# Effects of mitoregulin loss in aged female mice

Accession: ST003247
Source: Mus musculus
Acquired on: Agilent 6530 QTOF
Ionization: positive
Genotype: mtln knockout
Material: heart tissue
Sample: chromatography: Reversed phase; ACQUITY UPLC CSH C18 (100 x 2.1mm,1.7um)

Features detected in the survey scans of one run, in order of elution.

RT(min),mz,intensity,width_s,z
7.86,119.530,2.5e3,6,-
7.86,120.990,2.0e3,6,-
7.86,117.774,2.0e3,6,-
7.86,119.632,1.8e3,6,-
7.87,117.151,9.0e3,4,-
7.88,879.659,1.0e4,11,1
7.88,1518.089,3.2e3,6,1
7.88,121.715,1.8e3,6,-
7.89,726.543,1.9e4,13,1
7.89,1610.120,9.2e3,6,1
7.89,893.674,8.4e3,11,-
7.89,849.463,2.3e3,8,1
7.90,1672.220,9.9e3,6,1
7.90,847.639,4.1e3,9,-
7.90,520.508,3.2e3,6,1
7.90,574.920,2.6e3,6,2
7.90,1148.827,2.2e3,6,1
7.90,1658.203,2.0e3,14,1
7.90,911.720,1.8e3,11,-
7.92,815.546,1.5e4,5,-
7.92,538.519,1.2e4,6,1
7.92,1607.101,9.9e3,9,1
7.92,1542.091,4.9e3,6,1
7.92,702.546,4.0e3,7,-
7.92,1671.208,3.5e3,9,-
7.92,799.585,2.2e3,11,-
7.93,862.631,1.5e4,7,1
7.93,1070.641,1.3e4,6,1
7.93,779.610,1.1e4,19,-
7.93,1084.656,6.0e3,6,1
7.93,816.562,5.0e3,11,-
7.93,771.606,4.5e3,11,-
7.93,703.570,2.9e3,20,-
7.93,831.558,2.2e3,10,-
7.93,1583.124,1.9e3,8,-
7.94,832.583,2.3e4,10,1
7.94,692.521,1.0e4,6,1
7.94,858.597,1.0e4,8,1
7.94,605.549,4.0e3,6,1
7.94,1652.163,1.9e3,5,1
7.95,733.620,2.6e4,7,-
7.95,1624.198,1.6e4,11,-
7.95,1625.181,6.8e3,9,-
7.95,1206.800,5.0e3,6,1
7.95,1654.199,3.2e3,6,1
7.95,938.611,3.1e3,6,1
7.95,817.580,1.8e3,11,-
7.96,785.591,4.2e3,12,-
7.96,756.581,3.4e3,7,-
7.96,746.602,2.7e3,6,-
7.96,628.783,1.9e3,6,3
7.97,1605.190,1.9e4,5,-
7.97,1547.178,7.9e3,7,1
7.97,1536.136,3.8e3,5,1
7.97,1520.158,2.6e3,6,-
7.99,788.957,1.9e4,6,-
7.99,1600.157,1.1e4,7,1
7.99,1607.186,5.9e3,4,-
7.99,728.575,3.7e3,7,1
7.99,810.090,2.8e3,7,-
7.99,1619.169,2.6e3,13,-
7.99,1036.656,2.5e3,6,1
7.99,582.509,2.3e3,6,-
7.99,1510.089,2.1e3,7,1
7.99,823.099,1.8e3,7,-
8.00,1594.171,9.0e3,6,1
8.00,780.583,6.1e3,4,-
8.00,887.720,4.1e3,8,1
8.00,659.478,2.6e3,14,1
8.00,1609.171,2.5e3,4,-
8.00,1597.650,2.2e3,4,1
8.01,798.095,7.5e3,5,1
8.01,720.547,7.0e3,4,-
8.01,825.579,5.1e3,4,1
8.01,844.620,5.0e3,9,1
8.01,1504.132,4.4e3,6,1
8.01,1592.151,3.2e3,14,1
8.01,873.697,3.1e3,9,-
8.01,857.585,3.0e3,7,-
8.01,1190.389,2.8e3,4,2
8.01,876.572,2.8e3,4,1
8.01,1201.378,2.3e3,4,2
8.02,1634.205,1.4e4,5,1
8.02,841.594,3.9e3,5,1
8.03,871.607,5.3e3,5,-
8.03,828.572,2.1e3,9,1
8.05,564.536,6.8e3,6,1
8.05,1583.123,2.8e3,8,-
8.05,1567.138,2.0e3,14,-
8.05,1638.180,1.9e3,10,-
8.06,738.544,1.1e4,7,1
8.06,1582.140,4.8e3,7,-
8.06,659.979,2.5e3,19,-
8.07,1616.162,1.1e4,6,1
8.07,698.593,5.2e3,6,1
8.07,1486.098,4.6e3,7,-
8.07,874.635,2.3e3,5,1
8.07,691.490,2.2e3,11,-
8.08,658.541,6.3e3,6,-
8.08,1529.133,2.9e3,9,1
8.08,627.536,2.0e3,6,1
8.09,1558.090,1.8e4,6,1
8.09,758.584,1.5e4,14,1
8.09,855.659,1.2e4,7,-
8.09,772.593,1.1e4,6,1
8.09,753.595,5.7e3,17,1
8.09,1513.134,5.1e3,9,1
8.09,785.601,3.5e3,9,-
8.09,1532.122,1.8e3,5,1
8.11,764.558,1.2e4,6,1
8.11,869.674,9.9e3,8,-
8.11,608.525,5.9e3,6,1
8.11,1516.130,2.6e3,6,1
8.12,684.557,1.5e4,6,1
8.12,1588.149,6.1e3,8,-
8.12,1584.113,5.4e3,10,-
8.12,1574.127,4.7e3,4,1
8.12,830.567,4.5e3,21,1
8.12,1586.131,4.4e3,9,-
8.12,1590.151,3.5e3,7,1
8.12,1542.120,3.3e3,9,1
8.12,624.421,3.1e3,6,2
8.12,881.674,1.9e3,6,1
8.13,1023.637,2.4e4,6,1
8.13,797.615,2.2e4,8,1
8.13,846.636,1.1e4,7,1
8.13,784.588,8.3e3,21,-
8.13,186.057,3.8e3,14,-
8.13,391.287,3.0e3,16,1
8.13,415.212,2.1e3,18,-
8.13,242.284,2.0e3,23,-
8.13,432.243,1.9e3,18,-
8.14,816.562,9.3e3,4,1
8.14,659.493,2.7e3,5,1
8.14,828.556,2.7e3,6,-
8.14,390.311,2.6e3,16,-
8.14,1034.763,2.2e3,22,1
8.14,1600.135,2.1e3,5,-
8.14,805.594,1.8e3,12,-
8.15,130.158,2.8e4,17,1
8.15,1605.164,9.1e3,5,-
8.15,195.122,9.0e3,14,-
8.15,842.608,7.5e3,5,1
8.15,884.614,3.4e3,4,1
8.15,151.096,2.7e3,17,-
8.15,316.320,2.6e3,21,1
8.15,517.887,2.4e3,17,2
8.16,1630.177,4.1e3,6,1
8.16,1626.147,3.4e3,4,1
8.16,559.518,2.8e3,4,-
8.16,851.090,1.9e3,6,1
8.16,1598.162,1.8e3,8,-
8.18,1512.106,4.4e3,10,-
8.18,1648.210,3.2e3,5,1
8.18,1672.220,3.2e3,4,1
8.18,610.623,2.7e3,3,-
8.18,875.590,2.0e3,4,1
8.19,1431.002,8.1e3,5,1
8.19,628.785,2.1e3,4,3
8.20,1544.107,8.9e3,5,1
8.20,1570.126,3.7e3,9,1
8.20,1087.735,3.1e3,6,1
8.20,1611.157,2.6e3,14,-
8.20,1488.105,2.4e3,6,1
8.20,1499.065,2.3e3,6,1
8.20,1455.000,1.9e3,9,1
8.21,1612.166,1.1e4,6,1
8.21,773.638,8.2e3,11,-
8.21,1550.130,2.5e3,17,1
8.21,714.538,2.1e3,14,1
8.22,1407.000,1.5e4,6,1
8.22,1221.963,1.4e4,5,1
8.22,1588.165,7.6e3,6,1
8.22,1425.002,7.1e3,9,1
8.22,1568.117,2.8e3,18,-
8.22,1430.016,2.4e3,10,-
8.22,1497.108,1.9e3,6,-
8.22,801.067,1.9e3,14,-
8.24,1520.108,2.2e4,6,1
8.24,1399.991,1.1e4,9,-
8.24,1370.955,9.5e3,9,1
8.24,682.811,7.8e3,7,-
8.24,877.678,3.1e3,10,1
8.24,1496.133,2.0e3,7,-
8.25,682.695,2.1e4,6,-
8.25,766.919,9.2e3,8,-
8.25,829.677,2.8e3,9,-
8.25,950.734,2.7e3,10,1
8.25,1384.965,2.3e3,9,1
8.26,1427.017,1.1e4,11,1
8.26,1363.855,1.0e4,9,1
8.26,1350.890,5.2e3,11,-
8.26,607.394,1.9e3,7,1
8.27,766.794,2.4e4,7,-
8.27,1398.988,1.1e4,10,-
8.27,722.556,1.0e4,6,-
8.27,1237.814,5.7e3,7,1
8.27,1400.994,5.5e3,9,1
8.27,1579.127,3.4e3,6,1
8.27,1469.016,3.2e3,6,1
